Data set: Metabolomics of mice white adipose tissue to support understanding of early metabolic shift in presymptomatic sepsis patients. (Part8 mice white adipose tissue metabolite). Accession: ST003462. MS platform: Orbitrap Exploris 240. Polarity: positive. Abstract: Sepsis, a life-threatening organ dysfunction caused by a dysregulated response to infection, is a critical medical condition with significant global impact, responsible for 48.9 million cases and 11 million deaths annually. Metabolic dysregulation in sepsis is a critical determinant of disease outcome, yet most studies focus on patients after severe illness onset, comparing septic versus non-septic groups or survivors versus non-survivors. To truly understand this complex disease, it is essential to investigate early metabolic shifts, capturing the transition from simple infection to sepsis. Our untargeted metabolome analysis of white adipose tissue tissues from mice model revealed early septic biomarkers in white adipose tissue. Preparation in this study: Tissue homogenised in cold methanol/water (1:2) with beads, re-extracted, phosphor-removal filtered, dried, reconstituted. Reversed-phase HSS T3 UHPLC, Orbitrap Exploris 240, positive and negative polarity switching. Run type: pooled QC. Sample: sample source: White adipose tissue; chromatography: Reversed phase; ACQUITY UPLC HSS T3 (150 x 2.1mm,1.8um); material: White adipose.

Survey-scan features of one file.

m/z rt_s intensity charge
89.071 577 8.5e4 -
281.912 577 8.5e4 -
267.231 577 8.0e4 -
174.962 577 7.7e4 -
320.243 578 2.2e5 -
280.264 578 1.6e5 -
433.776 578 2.1e5 -
387.274 579 2.3e5 -
452.280 579 2.1e5 -
298.347 579 1.5e5 -
183.174 579 8.8e4 -
564.359 579 8.4e4 -
405.285 580 8.8e5 1
674.418 580 1.1e5 -
149.961 580 9.7e4 -
144.983 580 9.2e4 -
375.290 580 4.7e5 2
557.915 580 1.2e5 -
443.241 580 9.2e4 -
497.309 580 8.9e4 -
231.159 581 6.9e5 -
318.264 581 4.6e5 -
325.178 581 2.4e5 -
199.133 581 2.2e5 -
227.164 581 2.2e5 -
139.112 581 2.0e5 -
366.777 581 1.2e5 -
472.780 581 8.8e4 -
397.303 582 4.5e5 2
593.944 582 1.7e5 -
301.216 582 1.6e5 -
332.279 582 1.4e5 -
420.319 582 1.4e5 -
143.107 582 8.4e4 -
213.160 582 7.8e4 -
441.330 582 1.9e5 -
557.413 582 1.5e5 -
109.065 582 8.4e4 -
183.138 582 7.8e4 -
541.335 583 1.4e5 -
237.185 583 7.3e4 -
628.384 584 7.6e5 1
310.208 584 3.3e5 -
289.228 584 3.2e5 -
463.343 584 1.4e5 -
503.822 584 1.0e5 -
427.378 584 9.0e4 -
88.022 584 8.4e4 -
584.358 584 5.0e5 1
372.347 584 4.3e5 1
496.306 584 2.9e5 -
394.329 584 1.7e5 -
177.112 584 1.5e5 -
71.049 584 1.3e5 -
465.291 584 1.2e5 -
70.073 584 9.6e4 -
540.332 585 3.7e5 -
449.318 585 3.5e5 -
391.315 585 1.4e5 -
238.099 585 1.1e5 -
267.231 585 9.3e4 -
327.078 585 8.9e4 -
444.362 586 9.2e5 1
206.089 586 1.0e5 -
343.296 587 2.4e5 -
103.075 587 8.5e4 -
267.194 588 1.6e5 -
97.101 588 8.0e4 -
84.044 588 7.3e4 -
87.083 589 5.1e5 -
227.201 589 3.0e5 -
406.121 589 2.4e5 -
209.190 589 1.9e5 -
535.400 589 1.4e5 2
600.698 589 1.0e5 -
244.227 590 1.0e5 -
555.354 590 8.1e4 -
143.070 590 8.0e4 -
532.711 590 7.6e4 -
255.158 590 9.0e4 -
249.206 590 7.4e4 -
571.931 591 1.7e5 -
299.222 591 1.2e5 -
339.214 591 1.2e5 -
240.232 591 1.0e5 -
129.055 591 8.8e4 -
347.125 591 7.3e4 -
214.216 592 2.2e5 -
383.141 592 1.8e5 -
127.075 592 7.5e4 -
244.191 592 9.0e4 -
315.134 592 7.7e4 -
301.237 593 1.5e5 -
200.128 593 8.7e4 -
149.961 593 8.1e4 -
284.267 593 7.7e4 -
494.324 593 5.2e5 1
200.165 593 8.1e4 -
343.332 594 7.0e5 1
189.112 594 1.2e5 -
